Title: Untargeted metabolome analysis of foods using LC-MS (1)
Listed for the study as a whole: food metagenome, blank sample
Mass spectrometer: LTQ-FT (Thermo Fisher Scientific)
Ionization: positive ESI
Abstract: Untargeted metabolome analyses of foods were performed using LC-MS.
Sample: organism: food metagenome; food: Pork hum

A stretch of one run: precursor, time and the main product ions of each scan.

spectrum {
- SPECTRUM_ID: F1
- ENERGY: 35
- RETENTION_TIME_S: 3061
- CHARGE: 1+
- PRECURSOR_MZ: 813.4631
#m/z,intensidade
285.242,13
381.396,10
399.295,6
421.261,12
425.379,7
439.250,28
457.405,25
595.058,8
597.425,12
615.375,100
633.230,13
637.300,13
647.350,6
668.217,5
706.297,6
757.513,11
795.202,13
804.323,19
}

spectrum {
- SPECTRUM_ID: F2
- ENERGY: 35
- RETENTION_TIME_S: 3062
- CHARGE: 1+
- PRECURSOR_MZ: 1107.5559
#m/z,intensidade
583.517,22
592.486,9
711.705,45
795.963,14
829.410,23
1014.178,28
1059.921,100
}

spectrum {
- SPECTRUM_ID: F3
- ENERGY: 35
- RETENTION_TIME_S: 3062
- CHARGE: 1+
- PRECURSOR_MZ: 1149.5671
#m/z,intensidade
560.214,22
666.690,26
684.039,13
692.635,13
733.030,8
834.719,32
931.398,32
940.553,42
1008.116,36
1058.010,42
1083.599,24
1104.738,71
1108.051,100
1113.183,14
1113.804,13
1115.033,10
1120.211,29
1121.876,15
}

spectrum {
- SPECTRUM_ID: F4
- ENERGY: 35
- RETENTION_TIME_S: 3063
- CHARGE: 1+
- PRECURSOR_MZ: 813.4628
#m/z,intensidade
369.255,4
381.375,5
421.404,18
439.379,34
457.236,87
579.345,12
597.009,10
597.739,7
615.335,100
627.596,5
632.049,5
633.130,27
651.212,4
654.745,6
682.434,6
751.823,5
777.277,7
784.159,6
}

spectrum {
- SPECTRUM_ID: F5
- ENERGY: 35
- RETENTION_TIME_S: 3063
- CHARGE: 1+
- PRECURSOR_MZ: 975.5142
#m/z,intensidade
439.434,50
597.483,35
615.111,31
673.384,23
676.932,31
705.367,20
715.081,26
715.686,16
731.651,75
776.207,24
785.632,16
812.892,25
847.552,36
894.495,18
927.782,23
928.726,27
942.167,67
956.823,100
}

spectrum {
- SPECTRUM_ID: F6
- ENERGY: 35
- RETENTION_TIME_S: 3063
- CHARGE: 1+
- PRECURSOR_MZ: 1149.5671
#m/z,intensidade
633.299,100
750.745,76
}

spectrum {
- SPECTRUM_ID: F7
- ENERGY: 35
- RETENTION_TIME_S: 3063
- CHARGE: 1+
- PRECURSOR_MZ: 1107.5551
#m/z,intensidade
447.318,28
474.066,19
585.456,5
615.630,7
622.433,8
692.353,25
826.549,10
880.562,24
897.088,16
897.902,47
943.864,40
983.779,46
1020.252,89
1025.556,39
1059.818,100
1066.639,36
}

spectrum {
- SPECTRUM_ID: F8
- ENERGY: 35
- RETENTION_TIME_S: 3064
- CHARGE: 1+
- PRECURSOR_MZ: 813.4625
#m/z,intensidade
275.142,5
289.084,4
361.309,8
363.417,6
387.194,4
393.262,8
405.493,4
421.465,22
439.332,72
457.332,88
569.463,4
579.650,7
597.428,41
615.349,100
633.056,23
650.937,7
791.980,18
795.503,5
}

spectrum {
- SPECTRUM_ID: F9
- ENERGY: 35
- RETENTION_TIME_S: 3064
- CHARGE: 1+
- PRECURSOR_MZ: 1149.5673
#m/z,intensidade
530.572,10
574.997,7
809.685,34
932.433,14
1137.309,100
}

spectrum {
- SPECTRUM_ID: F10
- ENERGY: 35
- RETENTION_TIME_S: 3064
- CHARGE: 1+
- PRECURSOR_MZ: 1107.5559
#m/z,intensidade
402.299,27
515.566,100
701.677,40
772.557,84
838.374,30
858.673,58
882.766,42
906.472,51
932.503,68
935.238,65
976.335,39
1000.918,31
1053.977,33
1064.993,92
1080.938,62
1082.134,31
1094.185,95
1095.146,79
}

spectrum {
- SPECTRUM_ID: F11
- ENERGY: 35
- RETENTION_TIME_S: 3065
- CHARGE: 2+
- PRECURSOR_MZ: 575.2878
#m/z,intensidade
273.373,44
285.086,47
344.381,39
410.346,40
434.297,46
442.625,26
466.265,26
508.508,93
517.492,46
556.249,89
557.849,33
566.034,100
591.590,41
728.961,100
805.700,26
901.663,40
987.578,35
1016.599,67
}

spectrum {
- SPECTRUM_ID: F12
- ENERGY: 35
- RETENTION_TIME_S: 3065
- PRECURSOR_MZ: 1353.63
#m/z,intensidade
428.899,30
459.711,37
928.649,40
945.309,11
1187.429,50
1192.094,100
1316.646,23
}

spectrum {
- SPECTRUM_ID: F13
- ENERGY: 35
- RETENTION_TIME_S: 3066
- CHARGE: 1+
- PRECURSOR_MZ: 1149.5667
#m/z,intensidade
464.302,5
581.785,16
598.149,9
607.618,7
646.880,7
729.352,7
759.646,6
834.548,8
899.860,25
955.732,30
1020.765,4
1024.821,13
1087.864,39
1115.682,23
1118.473,11
1122.817,100
1132.024,18
1138.258,21
}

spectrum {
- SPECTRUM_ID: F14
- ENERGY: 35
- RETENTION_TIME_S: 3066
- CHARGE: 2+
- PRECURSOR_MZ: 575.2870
#m/z,intensidade
295.370,40
494.782,23
511.600,31
525.882,25
537.401,36
539.209,19
557.082,31
564.008,31
591.342,12
600.391,35
610.119,36
623.490,34
634.724,100
648.736,74
805.408,57
813.586,20
1069.831,30
1137.962,14
}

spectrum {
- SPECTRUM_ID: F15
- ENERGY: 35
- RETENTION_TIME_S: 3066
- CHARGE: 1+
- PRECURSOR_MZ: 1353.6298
#m/z,intensidade
547.721,8
819.909,46
1313.786,100
1332.940,4
1333.658,35
}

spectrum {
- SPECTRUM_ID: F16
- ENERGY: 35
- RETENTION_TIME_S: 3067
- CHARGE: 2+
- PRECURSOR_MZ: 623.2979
#m/z,intensidade
181.372,5
255.145,22
338.042,20
381.989,7
497.276,5
539.420,39
541.383,18
557.472,23
569.412,100
573.528,15
604.238,18
672.590,7
756.999,13
888.537,45
}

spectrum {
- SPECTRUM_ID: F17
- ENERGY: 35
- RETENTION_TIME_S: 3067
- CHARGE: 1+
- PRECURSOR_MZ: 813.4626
#m/z,intensidade
275.013,19
291.920,30
380.256,15
414.410,61
417.384,16
438.981,27
440.389,51
457.257,91
458.293,24
579.059,15
597.227,43
615.458,100
616.541,82
632.584,22
634.376,46
768.621,29
796.020,92
800.569,54
}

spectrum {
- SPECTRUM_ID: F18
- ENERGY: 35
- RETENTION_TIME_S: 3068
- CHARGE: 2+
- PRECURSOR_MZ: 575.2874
#m/z,intensidade
419.492,32
493.423,31
499.398,36
512.836,64
514.077,36
547.119,58
556.946,60
562.354,100
565.400,72
566.736,78
567.433,43
578.561,54
614.300,34
649.291,33
651.444,40
671.454,49
706.406,34
786.260,38
}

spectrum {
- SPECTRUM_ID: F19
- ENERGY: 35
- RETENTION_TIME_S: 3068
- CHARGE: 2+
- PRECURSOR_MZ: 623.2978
#m/z,intensidade
290.315,10
469.041,100
470.190,50
475.446,22
503.144,18
509.698,35
605.390,29
614.163,50
643.699,47
713.427,6
714.206,38
748.848,9
765.164,45
909.627,5
1014.979,48
}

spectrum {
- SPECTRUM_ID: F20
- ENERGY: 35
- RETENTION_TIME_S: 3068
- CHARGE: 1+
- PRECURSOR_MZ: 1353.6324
#m/z,intensidade
539.288,13
719.588,29
748.550,28
835.942,15
898.911,63
911.576,20
926.461,19
1057.697,100
1107.636,41
1127.661,33
1170.669,88
1218.719,26
1335.026,22
}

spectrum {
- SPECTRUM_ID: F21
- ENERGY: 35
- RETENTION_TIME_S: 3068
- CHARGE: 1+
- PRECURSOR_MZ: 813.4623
#m/z,intensidade
403.414,11
421.343,21
439.326,61
440.443,62
457.372,97
458.383,44
579.434,26
597.387,71
598.498,29
615.369,100
616.417,93
633.122,13
634.221,9
761.920,11
782.240,11
786.675,11
797.838,11
798.658,9
}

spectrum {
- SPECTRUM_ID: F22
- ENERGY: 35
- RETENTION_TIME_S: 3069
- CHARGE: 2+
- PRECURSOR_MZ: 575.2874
#m/z,intensidade
204.897,19
311.483,23
348.949,17
431.214,13
460.032,15
529.942,33
546.805,20
552.490,44
557.571,85
558.451,30
563.034,22
564.572,57
598.013,15
647.446,39
649.972,53
810.185,17
813.171,100
945.172,26
}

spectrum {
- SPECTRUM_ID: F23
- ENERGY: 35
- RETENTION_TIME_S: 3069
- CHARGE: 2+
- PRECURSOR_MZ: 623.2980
#m/z,intensidade
255.185,57
411.304,26
469.135,26
471.230,49
495.445,42
515.826,31
520.319,36
527.951,63
549.400,36
564.095,27
584.513,55
595.057,37
604.233,28
605.462,100
609.823,30
611.066,52
707.574,63
715.436,84
}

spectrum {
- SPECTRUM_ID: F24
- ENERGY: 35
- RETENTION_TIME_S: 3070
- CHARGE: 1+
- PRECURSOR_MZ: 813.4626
#m/z,intensidade
421.325,22
422.509,18
439.355,51
440.477,14
457.337,74
458.408,16
579.616,18
597.314,29
615.360,100
616.299,55
632.933,18
633.781,9
748.545,9
773.676,12
779.473,16
796.230,7
797.502,19
802.969,11
}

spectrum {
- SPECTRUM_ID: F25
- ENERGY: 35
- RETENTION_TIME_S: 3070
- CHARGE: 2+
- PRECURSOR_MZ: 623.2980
#m/z,intensidade
300.115,21
455.288,29
461.391,20
468.916,48
469.559,32
520.922,41
538.250,22
541.946,28
550.154,44
587.017,25
630.877,24
706.017,23
761.355,68
774.679,34
775.481,30
811.322,50
937.086,28
1034.317,100
}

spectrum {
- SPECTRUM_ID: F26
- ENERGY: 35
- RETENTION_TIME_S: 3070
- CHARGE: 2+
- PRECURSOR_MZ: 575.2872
#m/z,intensidade
275.211,25
278.344,21
303.036,35
336.481,31
444.231,23
469.340,26
486.664,23
506.246,58
552.080,54
557.423,100
614.452,29
635.727,28
670.129,36
801.302,33
811.175,27
813.505,83
814.580,26
933.717,53
}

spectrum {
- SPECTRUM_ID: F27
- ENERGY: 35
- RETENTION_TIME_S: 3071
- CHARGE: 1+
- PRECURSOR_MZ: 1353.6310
#m/z,intensidade
513.621,8
656.223,4
677.012,14
857.160,4
940.645,14
953.812,11
1068.668,21
1244.910,11
1325.481,79
1328.308,100
}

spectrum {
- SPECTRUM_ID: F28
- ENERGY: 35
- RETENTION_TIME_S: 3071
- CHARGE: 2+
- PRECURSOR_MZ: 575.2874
#m/z,intensidade
204.841,28
411.355,33
441.452,22
471.034,20
489.401,49
517.396,25
519.031,36
529.806,37
532.114,21
553.521,78
557.263,84
565.150,100
566.775,22
629.682,61
668.834,33
729.594,22
773.651,22
849.646,26
}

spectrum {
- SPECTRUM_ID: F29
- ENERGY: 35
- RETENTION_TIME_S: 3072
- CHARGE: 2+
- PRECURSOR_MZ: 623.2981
#m/z,intensidade
397.367,30
455.387,42
461.016,62
469.103,26
469.916,34
527.818,18
541.868,78
542.672,22
549.992,39
599.163,20
605.736,55
657.467,21
761.379,21
775.012,25
778.961,38
937.334,29
957.382,17
1034.422,100
}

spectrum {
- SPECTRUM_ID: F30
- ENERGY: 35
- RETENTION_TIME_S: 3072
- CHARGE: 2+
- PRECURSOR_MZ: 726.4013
#m/z,intensidade
296.257,7
395.320,18
475.266,67
567.529,8
591.005,6
601.159,7
603.256,13
651.854,39
703.282,7
716.443,6
736.349,11
849.510,43
914.279,6
977.680,100
1057.643,63
1156.599,23
1203.591,8
1302.893,7
}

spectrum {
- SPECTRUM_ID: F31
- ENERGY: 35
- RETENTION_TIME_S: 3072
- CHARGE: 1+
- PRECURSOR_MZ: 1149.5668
#m/z,intensidade
479.796,69
578.967,31
579.672,37
612.106,21
639.549,27
847.170,33
858.807,49
876.811,53
953.117,76
1016.859,42
1034.860,100
1052.871,31
1115.531,55
1119.451,19
}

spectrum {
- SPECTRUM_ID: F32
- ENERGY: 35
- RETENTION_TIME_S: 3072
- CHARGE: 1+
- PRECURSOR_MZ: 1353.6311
#m/z,intensidade
471.311,7
996.658,35
1145.940,19
1152.610,5
1195.591,6
1293.737,35
1315.266,5
1316.577,27
1318.107,8
1322.071,14
1336.444,100
1339.361,17
}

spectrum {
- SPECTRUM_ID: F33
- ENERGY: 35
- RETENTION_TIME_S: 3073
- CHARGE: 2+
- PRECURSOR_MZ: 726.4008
#m/z,intensidade
296.276,5
326.240,4
395.350,25
475.280,49
567.290,7
602.221,5
603.397,28
637.820,6
651.922,65
716.490,8
736.592,14
849.526,34
908.623,5
977.682,100
1057.622,70
1156.557,13
1203.668,12
1302.699,21
}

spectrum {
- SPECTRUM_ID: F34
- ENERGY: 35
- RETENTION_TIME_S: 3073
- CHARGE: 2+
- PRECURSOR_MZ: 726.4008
#m/z,intensidade
296.156,6
326.241,5
395.083,26
475.241,51
603.285,28
651.939,84
708.584,5
716.357,12
849.506,37
850.538,14
908.604,7
977.512,100
978.625,20
1057.615,71
1058.649,20
1156.524,16
1203.837,5
1302.608,8
}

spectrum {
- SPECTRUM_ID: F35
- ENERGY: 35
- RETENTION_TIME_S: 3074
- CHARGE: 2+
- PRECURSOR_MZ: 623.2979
#m/z,intensidade
203.163,11
262.266,20
408.352,23
460.081,14
527.120,48
542.260,32
550.556,15
599.377,41
605.431,19
606.060,65
675.286,12
733.520,45
744.241,49
768.853,14
811.135,20
936.415,30
937.638,12
1034.415,100
}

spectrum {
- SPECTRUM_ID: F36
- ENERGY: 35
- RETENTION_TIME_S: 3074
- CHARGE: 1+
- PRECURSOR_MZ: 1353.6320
#m/z,intensidade
859.977,15
888.878,11
903.370,4
921.539,10
924.657,12
988.784,26
1020.609,4
1060.726,11
1222.879,42
1277.957,30
1289.982,27
1290.802,10
1295.621,21
1302.200,100
1314.745,45
1336.254,28
}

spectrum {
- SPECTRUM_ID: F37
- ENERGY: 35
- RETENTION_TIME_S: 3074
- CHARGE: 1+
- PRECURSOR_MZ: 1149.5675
#m/z,intensidade
620.687,26
782.753,51
812.958,17
835.709,20
876.608,21
989.761,27
1009.647,30
1017.526,24
1034.871,38
1052.685,62
1056.627,34
1090.883,22
1116.823,38
1133.704,18
1134.895,100
1136.847,29
1137.481,61
1139.390,18
}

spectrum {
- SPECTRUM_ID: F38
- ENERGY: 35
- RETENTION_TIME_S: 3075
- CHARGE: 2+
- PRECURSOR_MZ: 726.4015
#m/z,intensidade
296.182,4
326.248,5
367.251,4
395.211,25
475.322,43
567.317,7
602.238,6
603.235,21
651.853,61
716.249,9
736.566,11
849.544,35
908.511,6
977.552,100
1057.663,66
1156.769,10
1203.678,9
1302.706,10
}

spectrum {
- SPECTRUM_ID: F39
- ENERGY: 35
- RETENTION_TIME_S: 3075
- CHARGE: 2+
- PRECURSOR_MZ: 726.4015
#m/z,intensidade
296.225,7
326.183,4
395.257,23
475.299,49
602.728,6
603.449,19
637.648,7
651.926,65
716.249,11
736.596,8
849.501,31
977.593,100
978.668,20
1057.524,67
1058.606,10
1156.679,9
1203.531,10
1302.627,8
}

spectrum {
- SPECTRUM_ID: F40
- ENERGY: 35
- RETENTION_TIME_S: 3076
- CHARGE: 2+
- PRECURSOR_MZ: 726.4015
#m/z,intensidade
395.251,22
475.239,42
476.348,12
602.877,15
603.529,22
637.793,8
652.155,100
716.366,15
849.508,25
850.536,20
977.564,53
978.599,56
979.529,7
1057.555,46
1058.542,41
1157.593,12
1204.674,7
1303.633,9
}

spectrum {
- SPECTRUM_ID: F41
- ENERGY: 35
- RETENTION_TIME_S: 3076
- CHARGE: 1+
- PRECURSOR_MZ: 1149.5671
#m/z,intensidade
393.474,26
548.275,17
627.649,19
710.469,23
922.726,27
941.711,22
989.468,29
1006.855,26
1032.032,19
1034.868,20
1036.451,42
1052.559,100
1056.248,31
1062.425,22
1089.236,30
1129.664,66
1133.715,69
1134.868,64
}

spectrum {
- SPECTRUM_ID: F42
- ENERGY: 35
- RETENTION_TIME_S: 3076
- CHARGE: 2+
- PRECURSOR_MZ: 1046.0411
#m/z,intensidade
943.698,20
1000.521,36
1001.702,9
1129.733,14
1242.803,16
1341.822,18
1347.664,12
1440.983,11
1762.624,10
1936.946,14
1950.879,21
1954.455,9
1956.155,11
1960.328,23
1968.586,100
1987.884,12
1991.952,39
1999.344,9
}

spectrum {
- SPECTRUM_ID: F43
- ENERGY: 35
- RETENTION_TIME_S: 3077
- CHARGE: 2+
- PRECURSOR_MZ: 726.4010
#m/z,intensidade
296.247,8
395.257,35
475.347,76
603.463,29
637.580,8
652.011,81
716.401,18
788.813,11
849.536,46
850.481,9
977.580,100
978.578,41
1057.582,67
1058.682,19
1156.567,10
1157.674,7
1203.674,10
1302.733,10
}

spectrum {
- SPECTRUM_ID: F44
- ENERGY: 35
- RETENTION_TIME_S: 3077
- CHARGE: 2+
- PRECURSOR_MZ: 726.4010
#m/z,intensidade
395.220,27
475.250,57
476.259,11
603.293,24
604.284,10
637.569,10
652.121,92
716.317,24
736.531,11
849.534,31
850.580,16
977.598,100
978.630,54
1057.540,70
1058.548,33
1156.546,16
1157.608,10
1302.661,11
}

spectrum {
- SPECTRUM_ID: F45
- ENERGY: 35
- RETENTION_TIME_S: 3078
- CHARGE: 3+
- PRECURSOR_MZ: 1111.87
#m/z,intensidade
1081.610,26
1430.416,17
1543.860,26
1812.614,34
1850.504,20
1911.436,22
1926.250,23
1931.405,20
1934.931,26
1939.478,27
1940.995,100
1949.898,31
1972.575,74
1977.078,18
1979.903,82
1980.779,38
1985.320,24
1992.831,23
}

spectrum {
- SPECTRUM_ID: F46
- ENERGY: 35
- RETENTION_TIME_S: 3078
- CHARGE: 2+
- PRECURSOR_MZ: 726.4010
#m/z,intensidade
395.282,32
396.314,15
475.283,54
476.289,23
603.262,41
604.483,18
652.288,85
652.910,31
716.285,20
849.577,18
850.517,30
977.529,54
978.587,100
979.623,38
1057.562,30
1058.604,85
1059.605,33
1303.703,14
}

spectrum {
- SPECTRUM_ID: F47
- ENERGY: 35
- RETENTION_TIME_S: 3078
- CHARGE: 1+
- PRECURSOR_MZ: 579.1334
#m/z,intensidade
254.004,39
326.692,8
329.266,14
399.423,17
410.801,7
411.431,100
450.058,13
490.448,23
494.671,58
530.227,29
534.211,54
546.839,27
547.535,23
561.268,94
567.490,51
}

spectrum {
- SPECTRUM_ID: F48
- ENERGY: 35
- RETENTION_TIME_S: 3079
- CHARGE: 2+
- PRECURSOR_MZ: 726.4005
#m/z,intensidade
395.179,30
475.238,57
476.269,11
602.668,9
603.360,25
652.072,100
716.301,21
736.463,13
849.480,30
850.603,17
977.568,91
978.595,56
1057.554,75
1058.555,39
1156.613,12
1157.574,10
1302.623,10
1303.668,9
}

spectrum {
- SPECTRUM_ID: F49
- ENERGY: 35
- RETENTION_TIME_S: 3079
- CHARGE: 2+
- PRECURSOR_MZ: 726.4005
#m/z,intensidade
395.212,46
475.240,46
476.265,29
477.376,16
603.384,27
652.265,75
652.926,74
716.302,21
717.451,13
849.545,27
850.472,27
977.570,55
978.588,98
979.615,38
1057.515,28
1058.540,100
1059.688,37
1157.573,16
}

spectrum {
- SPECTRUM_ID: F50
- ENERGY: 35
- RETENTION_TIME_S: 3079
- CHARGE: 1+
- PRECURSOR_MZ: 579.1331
#m/z,intensidade
176.785,30
235.275,23
270.932,10
299.030,15
397.216,65
399.160,100
411.231,48
424.398,19
464.745,47
499.496,21
504.146,27
523.180,38
533.408,54
534.613,39
545.167,48
560.391,90
561.397,65
570.428,78
}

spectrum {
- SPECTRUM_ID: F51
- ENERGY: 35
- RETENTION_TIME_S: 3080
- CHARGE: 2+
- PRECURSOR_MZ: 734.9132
#m/z,intensidade
441.282,41
586.504,36
637.298,44
656.567,43
685.124,73
716.241,40
722.981,36
725.883,45
803.555,49
829.747,37
831.477,76
841.433,42
842.583,34
863.240,99
977.448,49
1027.654,100
1028.592,53
1141.557,34
}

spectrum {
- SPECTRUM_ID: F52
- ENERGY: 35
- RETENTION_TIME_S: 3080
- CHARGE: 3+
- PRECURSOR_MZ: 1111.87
#m/z,intensidade
1081.317,11
1081.940,17
1347.657,10
1887.783,14
1893.593,10
1906.266,29
1909.132,11
1914.841,12
1933.833,35
1949.972,24
1958.727,36
1963.344,13
1964.955,12
1980.375,23
1989.129,10
1992.738,100
1997.725,11
1999.809,11
}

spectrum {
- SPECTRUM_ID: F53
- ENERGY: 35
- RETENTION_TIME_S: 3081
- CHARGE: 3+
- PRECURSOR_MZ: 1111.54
#m/z,intensidade
1081.383,10
1828.740,14
1876.752,14
1892.592,6
1909.140,10
1920.450,6
1941.630,6
1950.020,100
1954.666,12
1961.114,47
1962.466,52
1973.929,50
1978.292,17
1982.702,28
1994.444,21
1996.822,6
1997.678,8
1998.900,26
}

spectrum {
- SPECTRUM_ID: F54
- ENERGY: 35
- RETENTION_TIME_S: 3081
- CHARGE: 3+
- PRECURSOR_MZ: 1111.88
#m/z,intensidade
620.315,24
1081.648,100
1347.908,37
1430.196,26
1543.604,25
1833.422,23
1885.426,23
1956.539,36
1960.824,89
1966.819,38
1973.303,24
1981.515,50
1983.895,48
1985.920,46
1991.470,43
1995.706,35
1997.760,31
1999.449,45
}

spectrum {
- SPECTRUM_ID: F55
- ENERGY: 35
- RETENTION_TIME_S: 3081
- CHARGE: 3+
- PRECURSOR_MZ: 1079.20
#m/z,intensidade
1012.990,12
1053.775,13
1061.154,13
1362.876,14
1406.809,12
1491.950,12
1879.070,14
1913.859,42
1945.559,27
1953.135,23
1960.746,33
1972.654,13
1977.617,12
1984.613,23
1988.961,21
1990.823,24
1996.925,100
1999.110,17
}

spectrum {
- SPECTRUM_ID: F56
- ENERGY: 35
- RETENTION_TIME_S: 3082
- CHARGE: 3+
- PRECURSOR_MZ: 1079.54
#m/z,intensidade
1013.376,19
1035.250,13
1406.862,22
1853.458,19
1921.526,94
1933.225,34
1933.840,30
1955.807,15
1958.392,31
1961.663,100
1969.424,61
1975.687,14
1980.276,38
1981.710,17
1982.641,17
1986.916,22
1994.372,21
1998.990,51
}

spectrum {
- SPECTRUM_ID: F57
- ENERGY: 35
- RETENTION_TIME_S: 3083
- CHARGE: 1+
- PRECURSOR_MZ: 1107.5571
#m/z,intensidade
371.027,9
579.637,16
717.940,9
758.588,5
787.269,11
822.746,4
839.067,11
859.605,28
905.532,20
949.628,10
958.476,3
972.368,13
976.551,4
1013.237,63
1050.311,8
1051.658,16
1071.167,100
1075.239,10
}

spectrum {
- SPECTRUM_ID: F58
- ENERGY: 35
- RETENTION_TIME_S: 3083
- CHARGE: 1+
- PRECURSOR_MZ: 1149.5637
#m/z,intensidade
480.555,7
834.880,62
848.672,45
862.044,10
903.282,10
936.487,49
952.849,19
1020.716,9
1051.595,100
1087.775,3
1105.328,34
1121.371,22
1124.453,28
1128.282,61
1130.611,15
}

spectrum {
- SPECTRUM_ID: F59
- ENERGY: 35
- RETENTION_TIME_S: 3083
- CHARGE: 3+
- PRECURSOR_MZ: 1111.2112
#m/z,intensidade
1883.609,8
1906.176,6
1908.777,26
1911.581,9
1935.376,17
1946.100,5
1947.014,6
1957.698,5
1966.588,23
1967.409,14
1971.881,100
1979.594,7
1980.691,15
1982.899,6
1983.939,7
1986.622,17
1990.751,24
1992.924,11
}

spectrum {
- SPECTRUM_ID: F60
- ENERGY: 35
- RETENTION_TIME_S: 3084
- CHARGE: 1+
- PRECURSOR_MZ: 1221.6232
#m/z,intensidade
440.168,8
565.215,17
654.228,9
778.095,33
890.160,12
898.984,10
958.197,8
965.097,19
978.197,15
990.125,36
1043.949,16
1082.903,31
1090.076,100
1090.864,11
1091.477,11
1103.644,32
1106.766,21
1169.804,13
}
